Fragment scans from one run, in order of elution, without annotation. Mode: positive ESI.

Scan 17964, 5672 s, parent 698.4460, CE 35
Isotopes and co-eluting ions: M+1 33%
major (over 30%): 501.502 645.504 679.826 680.646
moderate (10 to 30%): 299.306 307.195 369.402 483.514 531.451 598.664 621.260 627.443 635.628 662.773 663.487 671.416 675.999
minor (up to 10%): 413.289

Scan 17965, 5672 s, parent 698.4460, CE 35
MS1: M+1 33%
major (over 30%): 501.425 645.481
moderate (10 to 30%): 502.309 653.693 663.273 680.712 681.786
minor (up to 10%): 307.308 391.438 413.388 555.530 627.524 628.623 639.400 646.423 652.555 655.738 667.467

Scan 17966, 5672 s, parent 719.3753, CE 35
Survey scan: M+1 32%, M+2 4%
major (over 30%): 469.137 507.294 700.541
moderate (10 to 30%): 314.979 351.235 369.447 387.423 405.350 423.245 478.757 480.509 578.728 682.449 701.366
minor (up to 10%): 333.311 454.954 563.044 601.555

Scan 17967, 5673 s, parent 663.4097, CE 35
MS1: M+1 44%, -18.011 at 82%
major (over 30%): 519.328 533.334 645.665
moderate (10 to 30%): 287.156 341.158 343.426 361.400 395.485 413.427 439.507 491.492 500.880 503.446 604.480 617.029 620.660 627.535 644.775

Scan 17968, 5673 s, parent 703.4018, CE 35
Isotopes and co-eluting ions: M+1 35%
major (over 30%): 491.353
moderate (10 to 30%): 453.346

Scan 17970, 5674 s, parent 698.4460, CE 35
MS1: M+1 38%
major (over 30%): 501.428 645.590
moderate (10 to 30%): 663.225
minor (up to 10%): 483.404 679.515

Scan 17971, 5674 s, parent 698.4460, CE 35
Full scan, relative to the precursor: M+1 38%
major (over 30%): 501.422 645.484 681.600
moderate (10 to 30%): 331.263 333.240 389.404 398.898 515.500 519.534 630.049 653.546 663.420 680.646
minor (up to 10%): 405.441 497.456 502.461 549.097 666.507

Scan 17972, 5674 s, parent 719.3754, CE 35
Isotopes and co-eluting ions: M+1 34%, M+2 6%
major (over 30%): 469.305 507.188
moderate (10 to 30%): 227.079 310.957 318.699 369.424 387.353 619.570 682.884 700.553 701.653
minor (up to 10%): 389.304 405.685 491.264 584.630 599.267 677.719 702.922

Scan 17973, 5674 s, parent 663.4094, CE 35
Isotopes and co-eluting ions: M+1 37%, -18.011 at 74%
major (over 30%): 341.300 607.483 627.541 644.742 645.654
moderate (10 to 30%): 215.234 269.171 309.203 411.336 441.692 499.728 501.499 517.316 518.867 519.608 533.435 543.719 603.641

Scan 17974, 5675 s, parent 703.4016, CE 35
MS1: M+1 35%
major (over 30%): 491.360
moderate (10 to 30%): 453.273

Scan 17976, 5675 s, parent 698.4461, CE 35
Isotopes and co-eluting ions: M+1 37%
major (over 30%): 501.438 645.521
moderate (10 to 30%): 663.339
minor (up to 10%): 307.248 409.420 483.440 662.655 680.390

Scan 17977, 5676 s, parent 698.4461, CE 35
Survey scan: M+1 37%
major (over 30%): 501.505 645.522
moderate (10 to 30%): 389.378 502.483 639.839 641.461 663.427 680.574 681.554
minor (up to 10%): 307.349 333.290 409.446 413.348 445.445 480.724 519.106 581.730 627.828

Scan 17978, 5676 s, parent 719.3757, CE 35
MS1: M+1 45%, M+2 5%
major (over 30%): 469.334 507.430 700.566
moderate (10 to 30%): 391.167 584.468 673.556 701.480
minor (up to 10%): 471.555 472.571 485.057 502.583 515.763 519.378 672.674 675.590 677.887 686.818 687.602

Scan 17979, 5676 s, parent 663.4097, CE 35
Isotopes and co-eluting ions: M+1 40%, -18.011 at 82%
major (over 30%): 491.586 519.486 535.348 632.359 644.910 645.626
moderate (10 to 30%): 266.957 365.235 413.338 415.510 445.414 498.068 501.484 533.195 551.400 578.201 617.690 626.997

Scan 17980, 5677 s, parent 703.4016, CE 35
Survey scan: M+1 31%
major (over 30%): 491.384
moderate (10 to 30%): 453.297

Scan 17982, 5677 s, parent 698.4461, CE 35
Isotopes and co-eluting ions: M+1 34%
major (over 30%): 501.517 645.509
moderate (10 to 30%): 409.399 483.563 663.113 679.613 680.587
minor (up to 10%): 375.394 525.448 627.377 637.566

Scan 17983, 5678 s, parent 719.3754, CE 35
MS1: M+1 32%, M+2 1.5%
major (over 30%): 469.276 507.284 700.630
moderate (10 to 30%): 253.217 364.392 408.123 489.399 557.813 559.542 585.542 617.986 619.354 701.622
minor (up to 10%): 435.327 491.374 525.303 575.623 623.444

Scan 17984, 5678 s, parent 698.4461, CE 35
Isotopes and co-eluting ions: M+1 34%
major (over 30%): 501.473 645.484
moderate (10 to 30%): 333.242 368.207 389.359 483.529 625.334 639.461 663.182 681.648
minor (up to 10%): 391.302 502.445 611.595 614.484 641.508 644.875 646.416 680.706

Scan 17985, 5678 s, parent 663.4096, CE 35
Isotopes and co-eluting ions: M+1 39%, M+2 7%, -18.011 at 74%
major (over 30%): 501.543 645.427
moderate (10 to 30%): 309.711 323.332 359.435 384.788 393.478 463.733 490.994 519.373 543.661 547.164 551.301 567.576 603.514 619.592 627.562 632.309

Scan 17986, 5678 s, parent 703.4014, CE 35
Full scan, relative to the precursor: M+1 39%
major (over 30%): 491.378
moderate (10 to 30%): 453.288

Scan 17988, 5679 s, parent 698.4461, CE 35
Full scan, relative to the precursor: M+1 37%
major (over 30%): 501.438 645.433
minor (up to 10%): 662.826 663.524 680.569

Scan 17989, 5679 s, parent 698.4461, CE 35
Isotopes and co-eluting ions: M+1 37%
major (over 30%): 501.554 645.636
moderate (10 to 30%): 483.448 663.438 680.868 681.590
minor (up to 10%): 333.254 347.304 387.247 389.296 502.492 519.451 527.429 589.647 639.828 643.857 644.966 664.430

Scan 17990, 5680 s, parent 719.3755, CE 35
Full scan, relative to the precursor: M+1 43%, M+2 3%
major (over 30%): 507.285
moderate (10 to 30%): 469.256 473.434 585.402 675.813 700.694 701.801
minor (up to 10%): 355.280 541.523 583.542 593.470 629.857 637.539 659.335 668.946 673.508 683.460 689.571

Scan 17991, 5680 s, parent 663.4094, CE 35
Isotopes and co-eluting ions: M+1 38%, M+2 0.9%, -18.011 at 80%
major (over 30%): 341.181 503.443 519.369 645.724
moderate (10 to 30%): 267.099 429.482 473.542 491.428 501.433 545.102 563.355 578.023 589.607 605.575 609.629 627.588 644.782 646.551

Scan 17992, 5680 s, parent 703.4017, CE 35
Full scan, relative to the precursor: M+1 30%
major (over 30%): 491.358
moderate (10 to 30%): 453.353

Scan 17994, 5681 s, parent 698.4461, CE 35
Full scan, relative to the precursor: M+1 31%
major (over 30%): 501.450 645.391
moderate (10 to 30%): 663.394
minor (up to 10%): 483.413

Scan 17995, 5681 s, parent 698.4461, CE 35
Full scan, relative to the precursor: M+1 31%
major (over 30%): 501.420 645.410
moderate (10 to 30%): 663.340
minor (up to 10%): 413.277 483.387 502.314 646.525 681.579

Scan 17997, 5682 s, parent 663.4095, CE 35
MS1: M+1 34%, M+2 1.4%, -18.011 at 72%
major (over 30%): 495.500 607.412 645.353
moderate (10 to 30%): 419.503 491.140 503.231 507.281 519.527 533.389 551.344 601.613 605.995 617.363 618.449 620.562 625.518 626.743
minor (up to 10%): 477.429

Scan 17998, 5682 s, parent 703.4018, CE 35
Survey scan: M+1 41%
major (over 30%): 491.329
moderate (10 to 30%): 453.391

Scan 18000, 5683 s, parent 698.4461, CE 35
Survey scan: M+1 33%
major (over 30%): 501.482 645.524
moderate (10 to 30%): 662.935 663.670 679.533
minor (up to 10%): 381.154 409.489 483.419 641.819

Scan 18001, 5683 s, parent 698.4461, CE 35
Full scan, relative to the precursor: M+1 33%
major (over 30%): 501.438 645.492 681.599
moderate (10 to 30%): 389.431 627.464 663.362 680.693
minor (up to 10%): 329.382 331.267 357.147 460.248 502.303 541.433 547.541 613.400 637.631 653.341 655.669

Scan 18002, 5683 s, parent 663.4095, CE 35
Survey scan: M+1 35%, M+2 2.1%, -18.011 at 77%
major (over 30%): 501.463 607.583 627.659 632.461 645.619
moderate (10 to 30%): 267.178 339.392 395.268 397.275 463.711 491.601 513.289 519.516 529.010 571.384 591.571 619.562 644.692

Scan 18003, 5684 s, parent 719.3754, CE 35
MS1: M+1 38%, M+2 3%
major (over 30%): 507.437
moderate (10 to 30%): 405.399 469.318 491.248 682.366 700.705 701.580
minor (up to 10%): 458.506 521.714 525.195 547.570 554.547 563.316 589.658 606.482 661.696 673.412 684.111

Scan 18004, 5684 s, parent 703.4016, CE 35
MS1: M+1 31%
major (over 30%): 491.375
moderate (10 to 30%): 453.259

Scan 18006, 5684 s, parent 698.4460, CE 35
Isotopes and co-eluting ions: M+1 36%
major (over 30%): 501.408 645.535
moderate (10 to 30%): 663.452 679.814
minor (up to 10%): 307.319 312.757 409.447 483.414 519.586 585.468 627.420 680.749

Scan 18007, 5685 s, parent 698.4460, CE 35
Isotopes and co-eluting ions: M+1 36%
major (over 30%): 501.423 645.462
moderate (10 to 30%): 389.246 627.458 646.406 663.555 680.583 681.544
minor (up to 10%): 333.287 463.448 483.465 557.514 563.610 587.504 617.550 641.570 653.711 662.928

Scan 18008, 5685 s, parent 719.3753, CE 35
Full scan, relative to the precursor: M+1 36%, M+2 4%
major (over 30%): 469.289 507.289 700.574 701.591
moderate (10 to 30%): 377.218 547.165 559.893 585.689 661.437
minor (up to 10%): 393.454 421.216 451.238 463.285 493.007 561.633 584.932 682.234 689.580

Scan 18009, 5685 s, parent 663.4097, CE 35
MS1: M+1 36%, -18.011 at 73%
major (over 30%): 644.580 645.539
moderate (10 to 30%): 267.081 268.953 323.179 391.298 407.418 427.366 479.398 501.548 531.551 562.592 572.682 603.425 605.442 609.165 620.288 627.449

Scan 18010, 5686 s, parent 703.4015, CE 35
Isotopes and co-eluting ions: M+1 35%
major (over 30%): 491.347
moderate (10 to 30%): 453.307

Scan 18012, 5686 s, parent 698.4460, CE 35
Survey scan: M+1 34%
major (over 30%): 501.451 645.453
moderate (10 to 30%): 663.406
minor (up to 10%): 483.440 662.657

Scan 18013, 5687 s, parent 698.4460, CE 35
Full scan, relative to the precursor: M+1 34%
major (over 30%): 501.423 645.442
moderate (10 to 30%): 663.253 680.798 681.649
minor (up to 10%): 333.387 389.210 483.458 502.442 581.875 587.290 627.442 653.370

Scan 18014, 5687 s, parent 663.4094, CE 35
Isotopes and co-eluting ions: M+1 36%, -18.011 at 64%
major (over 30%): 501.532 645.418
moderate (10 to 30%): 267.327 309.365 411.174 413.432 503.149 519.424 543.451 603.589 609.587 627.471
minor (up to 10%): 215.157 341.257 343.325 351.376 525.510 632.055

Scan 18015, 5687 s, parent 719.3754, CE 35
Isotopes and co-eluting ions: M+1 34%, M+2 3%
major (over 30%): 507.367
moderate (10 to 30%): 700.632 701.887
minor (up to 10%): 351.409 442.388 469.324 503.301 514.332 537.176 561.562 573.692 584.658 626.622 629.265 641.527 657.586 659.278 699.512

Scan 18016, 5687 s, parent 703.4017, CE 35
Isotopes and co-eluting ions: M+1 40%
major (over 30%): 491.358
moderate (10 to 30%): 453.379

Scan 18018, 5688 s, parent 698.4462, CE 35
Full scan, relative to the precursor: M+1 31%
major (over 30%): 501.439 645.455
minor (up to 10%): 307.321 483.434 627.422 662.862 663.536

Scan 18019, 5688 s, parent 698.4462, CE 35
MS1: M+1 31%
major (over 30%): 501.594 645.425 681.690
moderate (10 to 30%): 389.403 639.171 663.281 680.625
minor (up to 10%): 347.363 387.344 391.351 466.471 483.224 557.716 614.210 625.391 629.533 653.640 671.702

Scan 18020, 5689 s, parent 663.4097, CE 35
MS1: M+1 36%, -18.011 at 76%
major (over 30%): 267.181 415.352 427.324 490.832 495.478 503.334 519.486 606.845 617.282 627.665 631.233 635.632 644.631 645.578
moderate (10 to 30%): 295.201 392.206 501.385 587.807

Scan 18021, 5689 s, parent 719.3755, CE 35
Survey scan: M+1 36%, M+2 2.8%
major (over 30%): 469.343 507.401 701.462
moderate (10 to 30%): 700.608
minor (up to 10%): 353.259 387.375 391.255 423.420 449.331 529.451 563.380 566.014 606.688 631.680 644.461 683.136 684.970 702.215

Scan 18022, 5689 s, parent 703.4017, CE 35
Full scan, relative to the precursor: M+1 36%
major (over 30%): 491.336
moderate (10 to 30%): 453.281

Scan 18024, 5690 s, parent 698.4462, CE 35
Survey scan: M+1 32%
major (over 30%): 501.483 645.469
moderate (10 to 30%): 680.610
minor (up to 10%): 413.265 483.527 519.537 627.293 653.686 663.397 679.529 681.510

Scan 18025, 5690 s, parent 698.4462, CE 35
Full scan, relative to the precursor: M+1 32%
major (over 30%): 501.444 645.471
moderate (10 to 30%): 681.616
minor (up to 10%): 307.323 387.241 389.284 483.275 484.445 502.426 653.388 663.646

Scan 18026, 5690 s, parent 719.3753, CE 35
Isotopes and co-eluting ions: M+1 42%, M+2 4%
major (over 30%): 507.290 700.319
moderate (10 to 30%): 213.235 469.264 544.180 556.332 584.400 701.662
minor (up to 10%): 263.114 369.355 439.533 487.344 534.368 591.937 613.644 673.750 682.687 687.556

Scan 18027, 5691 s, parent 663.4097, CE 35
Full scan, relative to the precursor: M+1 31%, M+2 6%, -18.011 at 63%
major (over 30%): 285.284 431.383 519.317 605.502 607.493 617.466 627.406 644.612 645.514
moderate (10 to 30%): 309.284 375.420 413.245 491.602 501.541 533.342 597.255 602.631 632.584

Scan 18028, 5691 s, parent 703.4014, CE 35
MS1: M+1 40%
major (over 30%): 491.400
moderate (10 to 30%): 453.313

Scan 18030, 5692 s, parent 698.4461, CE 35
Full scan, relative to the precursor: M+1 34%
major (over 30%): 501.435 645.520
moderate (10 to 30%): 663.459
minor (up to 10%): 307.352 483.324 627.577

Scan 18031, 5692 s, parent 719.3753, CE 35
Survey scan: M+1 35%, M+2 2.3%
major (over 30%): 507.303 700.544 701.478
moderate (10 to 30%): 288.934 370.994 418.365 467.774 469.217 478.438 521.539 546.007 557.501 561.436 630.664 637.193 644.232 672.704 677.705

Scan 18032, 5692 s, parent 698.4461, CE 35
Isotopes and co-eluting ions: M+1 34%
major (over 30%): 501.460 645.466
moderate (10 to 30%): 663.199 680.769 681.521
minor (up to 10%): 409.308 483.420 627.477 628.360 646.701

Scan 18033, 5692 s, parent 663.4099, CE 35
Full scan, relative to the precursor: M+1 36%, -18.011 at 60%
major (over 30%): 501.605 617.396 627.446 645.628
moderate (10 to 30%): 243.304 433.386 465.423 482.388 498.842 533.041 549.721 576.899 603.522 606.803 607.477 609.630 635.265 644.637

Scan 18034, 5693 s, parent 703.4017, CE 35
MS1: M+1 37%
major (over 30%): 491.366
moderate (10 to 30%): 453.360

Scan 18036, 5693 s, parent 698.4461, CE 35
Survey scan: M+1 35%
major (over 30%): 501.429 645.521
minor (up to 10%): 307.305 483.354 627.458 663.307

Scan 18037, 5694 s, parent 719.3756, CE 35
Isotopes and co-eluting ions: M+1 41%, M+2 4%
major (over 30%): 507.323 700.663
moderate (10 to 30%): 349.143 469.293 525.241 701.597
minor (up to 10%): 265.317 295.156 453.349 475.903 494.408 556.787 584.495 589.108 673.762 675.085 687.812 708.440

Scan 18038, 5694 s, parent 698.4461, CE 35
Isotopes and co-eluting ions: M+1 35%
major (over 30%): 501.554 645.495
moderate (10 to 30%): 663.302 681.104 681.715
minor (up to 10%): 233.077 389.145 483.733 500.884 515.418 541.562 571.399 573.529 615.507 627.500 646.541 653.527 654.622

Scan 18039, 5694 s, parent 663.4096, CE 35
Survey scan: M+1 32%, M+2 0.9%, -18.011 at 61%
major (over 30%): 551.610 607.358 645.404
moderate (10 to 30%): 309.246 321.190 337.323 393.373 411.494 423.229 501.452 503.030 536.711 603.715 605.411 616.836 617.555 627.558 646.075

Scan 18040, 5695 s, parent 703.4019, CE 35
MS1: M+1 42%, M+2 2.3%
major (over 30%): 491.346
moderate (10 to 30%): 453.351

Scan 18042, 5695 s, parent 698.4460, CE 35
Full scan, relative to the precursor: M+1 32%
major (over 30%): 367.455 501.487 596.390 645.355 653.672 663.416 679.942 680.641
moderate (10 to 30%): 342.217 434.212 455.462 467.260 571.289 573.501 623.814 662.511 671.183 681.368

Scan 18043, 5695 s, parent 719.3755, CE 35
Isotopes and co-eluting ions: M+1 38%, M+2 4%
major (over 30%): 507.370
moderate (10 to 30%): 426.523 468.692 469.309 543.577 546.242 547.477 549.572 573.655 580.298 582.310 583.633 584.499 669.719 685.364 700.701 701.736
minor (up to 10%): 683.456

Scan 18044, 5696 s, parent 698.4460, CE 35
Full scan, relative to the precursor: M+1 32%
major (over 30%): 501.505 681.513
moderate (10 to 30%): 333.314 389.341 391.460 515.465 529.457 565.555 587.578 645.585 653.111 655.574 680.387
minor (up to 10%): 376.310 509.370 573.517 643.698 663.631

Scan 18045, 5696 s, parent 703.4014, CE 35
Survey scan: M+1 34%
major (over 30%): 491.350
moderate (10 to 30%): 453.367

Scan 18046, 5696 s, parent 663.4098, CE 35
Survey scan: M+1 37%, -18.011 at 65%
major (over 30%): 491.310 501.455 603.472 609.422 645.617
moderate (10 to 30%): 342.246 366.118 413.430 450.880 465.219 551.291 604.521 605.560 617.313 627.417 633.173 644.618 646.492

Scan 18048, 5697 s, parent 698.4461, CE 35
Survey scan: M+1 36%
major (over 30%): 501.488 645.362
moderate (10 to 30%): 663.558 680.600
minor (up to 10%): 483.493 654.633 662.634 670.392 679.411

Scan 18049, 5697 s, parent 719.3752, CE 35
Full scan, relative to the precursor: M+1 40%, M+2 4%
major (over 30%): 507.460
moderate (10 to 30%): 403.169 469.130 700.343 701.626
minor (up to 10%): 359.433 391.240 394.390 395.720 455.286 479.206 503.409 513.532 545.536 547.901 583.111 660.939 683.193

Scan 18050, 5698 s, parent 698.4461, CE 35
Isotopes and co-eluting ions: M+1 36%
major (over 30%): 501.381 587.539 645.554 681.234
moderate (10 to 30%): 533.334 573.512 615.456 653.651 655.345 663.148 671.433
minor (up to 10%): 316.908 331.368 485.368 527.522 629.414 646.532 668.414

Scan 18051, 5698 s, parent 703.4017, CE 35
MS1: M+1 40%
major (over 30%): 491.335
moderate (10 to 30%): 453.286

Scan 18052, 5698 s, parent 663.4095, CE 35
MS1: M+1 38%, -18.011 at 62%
major (over 30%): 497.553 617.637 627.427 644.596 645.584
moderate (10 to 30%): 267.235 341.249 413.229 490.581 513.676 519.418 533.521 588.907 603.382 609.591 616.383 620.619 631.565

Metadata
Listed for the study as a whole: Petroselinum crispum, blank sample
MS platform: LTQ-FT (Thermo Fisher Scientific)
Sample: treatment: cultivation shelf grown; tissue: shoot; cultivar: Paramount; organism: Petroselinum crispum
Data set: LC-MS analysis of parsley
Repository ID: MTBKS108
